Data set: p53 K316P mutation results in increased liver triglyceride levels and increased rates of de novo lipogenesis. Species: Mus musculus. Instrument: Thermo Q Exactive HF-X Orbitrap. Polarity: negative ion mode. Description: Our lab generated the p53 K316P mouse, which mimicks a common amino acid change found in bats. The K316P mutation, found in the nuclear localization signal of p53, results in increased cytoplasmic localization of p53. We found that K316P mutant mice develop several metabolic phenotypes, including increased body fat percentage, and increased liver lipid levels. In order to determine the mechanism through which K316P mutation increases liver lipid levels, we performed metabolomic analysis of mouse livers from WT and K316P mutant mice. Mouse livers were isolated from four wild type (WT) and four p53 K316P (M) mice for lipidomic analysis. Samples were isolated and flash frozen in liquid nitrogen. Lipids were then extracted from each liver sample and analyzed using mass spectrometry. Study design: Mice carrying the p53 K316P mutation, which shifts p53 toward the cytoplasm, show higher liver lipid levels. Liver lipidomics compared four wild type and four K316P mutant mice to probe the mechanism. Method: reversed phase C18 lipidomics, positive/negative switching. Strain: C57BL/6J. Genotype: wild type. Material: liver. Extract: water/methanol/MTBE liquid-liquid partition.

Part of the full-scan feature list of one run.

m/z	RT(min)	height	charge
332.9977	2.44	1.3e5	-
322.9932	2.44	1.1e5	-
464.9980	2.44	9.6e4	-
408.9914	2.44	8.7e4	-
303.2331	2.46	6.3e5	1
864.5190	2.46	1.1e5	-
497.0235	2.46	9.9e4	-
428.9976	2.46	8.4e4	-
355.0000	2.46	8.0e4	-
1107.6625	2.49	1.6e5	-
305.2156	2.49	1.3e5	-
316.9838	2.49	9.8e4	-
400.9858	2.49	9.6e4	-
433.0104	2.49	9.2e4	-
604.2352	2.51	1.5e5	-
347.0128	2.51	1.2e5	-
397.0107	2.51	6.8e4	-
218.7648	2.53	2.7e5	-
294.1830	2.53	1.2e5	-
498.0424	2.53	9.3e4	-
379.0008	2.53	8.3e4	-
538.3158	2.55	5.2e5	1
478.2942	2.55	4.0e5	1
434.2374	2.55	1.7e5	-
423.0078	2.55	1.2e5	-
554.3022	2.55	1.2e5	-
664.2571	2.55	1.2e5	-
260.0209	2.55	1.1e5	-
525.0181	2.55	1.1e5	-
511.3758	2.57	1.9e5	-
1083.6627	2.57	1.7e5	-
732.2441	2.57	9.8e4	-
418.9948	2.57	9.6e4	-
454.0368	2.57	9.6e4	-
406.9955	2.57	8.8e4	-
442.9948	2.57	8.5e4	-
279.2331	2.60	1.2e6	1
632.3191	2.60	3.0e5	-
216.9891	2.60	1.2e5	-
487.0202	2.60	8.5e4	-
463.0011	2.62	8.8e4	-
451.0010	2.62	7.5e4	-
250.9946	2.62	7.1e4	-
444.9919	2.62	7.1e4	-
843.0652	2.64	1.4e5	-
469.0290	2.64	1.0e5	-
430.9953	2.64	1.0e5	-
411.0066	2.64	8.2e4	-
218.7683	2.66	2.0e5	-
864.5396	2.66	1.1e5	-
1228.8301	2.66	1.1e5	-
450.2630	2.68	1.9e5	-
295.2281	2.68	1.9e5	-
410.9885	2.68	7.4e4	-
305.0025	2.71	8.7e4	-
355.0009	2.71	7.3e4	-
653.5124	2.73	1.2e5	-
526.2947	2.73	7.6e4	-
476.2787	2.75	8.4e5	1
401.0040	2.75	9.5e4	-
1075.0752	2.75	9.2e4	-
425.2590	2.75	9.0e4	-
468.9913	2.75	8.9e4	-
268.9853	2.75	8.8e4	-
435.0068	2.75	8.6e4	-
452.3386	2.75	6.9e4	-
497.0959	2.75	6.1e4	-
863.5412	2.77	3.0e5	-
1265.9820	2.77	1.5e5	-
1800.1210	2.77	1.1e5	-
863.6229	2.77	9.4e4	-
415.0011	2.77	8.5e4	-
861.6205	2.77	8.5e4	-
680.0334	2.77	7.0e4	-
413.0038	2.77	6.0e4	-
542.0894	2.79	1.0e5	-
492.9915	2.79	7.5e4	-
431.0131	2.79	6.7e4	-
526.3159	2.81	1.1e5	-
845.0743	2.81	9.8e4	-
475.0016	2.81	6.8e4	-
274.9951	2.81	6.0e4	-
863.5514	2.83	2.3e5	-
284.0204	2.83	8.6e4	-
571.2897	2.85	1.9e5	-
466.2940	2.85	1.2e5	-
1185.8343	2.85	1.1e5	-
305.2489	2.85	7.8e4	-
236.9960	2.85	6.0e4	-
590.3475	2.88	7.1e5	1
530.3263	2.88	4.3e5	1
370.9946	2.88	6.4e4	-
465.0167	2.90	8.4e4	-
464.9986	2.90	8.2e4	-
862.6104	2.92	3.2e5	-
278.9869	2.94	7.7e4	-
497.0047	2.94	7.1e4	-
334.9942	2.94	5.8e4	-
502.2949	2.96	1.1e5	-
864.5481	2.96	9.8e4	-
1765.9480	2.96	9.1e4	-
519.0275	2.96	8.5e4	-
442.9950	2.96	7.7e4	-
218.9879	2.96	5.3e4	-
350.9887	2.98	1.0e5	-
331.0004	2.98	9.3e4	-
405.0161	2.98	7.0e4	-
347.0126	2.98	6.2e4	-
580.3402	3.00	2.2e5	1
1201.8381	3.00	1.6e5	-
862.5738	3.00	1.5e5	-
367.0190	3.00	6.8e4	-
451.0194	3.00	6.8e4	-
302.9872	3.00	5.9e4	-
302.0308	3.05	1.0e5	-
326.9879	3.05	7.6e4	-
387.0254	3.05	7.0e4	-
283.0005	3.05	6.8e4	-
485.2801	3.07	1.2e5	-
377.0042	3.07	8.1e4	-
360.9906	3.07	6.6e4	-
264.9909	3.09	1.3e5	-
348.9910	3.09	9.9e4	-
374.9890	3.09	8.3e4	-
310.1776	3.09	7.0e4	-
621.4021	3.11	1.2e5	-
397.0109	3.11	7.6e4	-
248.9961	3.11	7.1e4	-
352.9849	3.11	6.1e4	-
473.2827	3.13	1.8e5	-
254.9864	3.15	1.4e5	-
467.0132	3.15	9.4e4	-
327.0062	3.18	1.2e5	-
430.9951	3.18	1.1e5	-
245.0041	3.18	1.1e5	-
235.9262	3.18	1.1e5	-
437.0232	3.18	9.5e4	-
236.9957	3.18	9.3e4	-
455.0138	3.20	1.1e5	-
864.5325	3.22	1.2e5	-
298.9933	3.22	1.1e5	-
278.9868	3.22	9.6e4	-
336.9909	3.22	9.4e4	-
323.0130	3.22	8.9e4	-
480.5011	3.24	1.8e5	-
294.1830	3.24	1.4e5	-
536.2453	3.24	1.1e5	-
306.9998	3.24	1.1e5	-
334.9938	3.24	1.0e5	-
708.2440	3.26	3.2e5	-
216.9891	3.26	1.4e5	-
435.0233	3.26	1.3e5	-
473.0043	3.29	1.4e5	-
379.0006	3.29	1.3e5	-
332.9978	3.29	1.2e5	-
259.0173	3.31	8.3e5	-
281.2488	3.31	4.3e5	-
218.7637	3.31	2.8e5	-
685.5022	3.31	1.6e5	-
358.9948	3.31	1.5e5	-
525.0177	3.31	1.3e5	-
1061.6803	3.33	3.2e5	-
557.3216	3.33	2.7e5	-
629.0394	3.33	1.7e5	-
242.9863	3.33	1.4e5	-
300.9915	3.33	9.8e4	-
508.3317	3.36	1.7e5	-
686.2605	3.36	1.6e5	-
547.0016	3.36	1.2e5	-
575.3972	3.38	1.8e5	-
540.5642	3.38	1.7e5	-
365.0039	3.38	1.1e5	-
640.2564	3.40	3.5e5	-
1068.7233	3.40	2.3e5	-
863.6096	3.40	1.6e5	-
625.2325	3.40	1.6e5	-
432.9924	3.40	1.4e5	-
391.0009	3.40	1.4e5	-
260.0205	3.40	1.2e5	-
341.1094	3.40	1.2e5	-
1530.9977	3.42	7.1e5	1
580.2352	3.42	6.9e5	1
608.3195	3.42	6.7e5	1
1103.6510	3.42	6.2e5	1
481.2586	3.42	4.8e5	-
564.3451	3.42	3.8e5	-
530.3030	3.42	3.6e5	-
1171.6389	3.42	3.6e5	1
540.0916	3.42	3.3e5	-
1598.9817	3.42	3.1e5	-
683.3031	3.42	3.0e5	-
1135.5885	3.42	2.6e5	-
776.2317	3.42	2.2e5	-
305.0228	3.42	2.1e5	-
341.0039	3.42	2.0e5	-
685.2548	3.42	2.0e5	-
1089.5844	3.42	1.9e5	-
452.0370	3.42	1.8e5	-
286.9930	3.42	1.7e5	-
709.2478	3.42	1.4e5	-
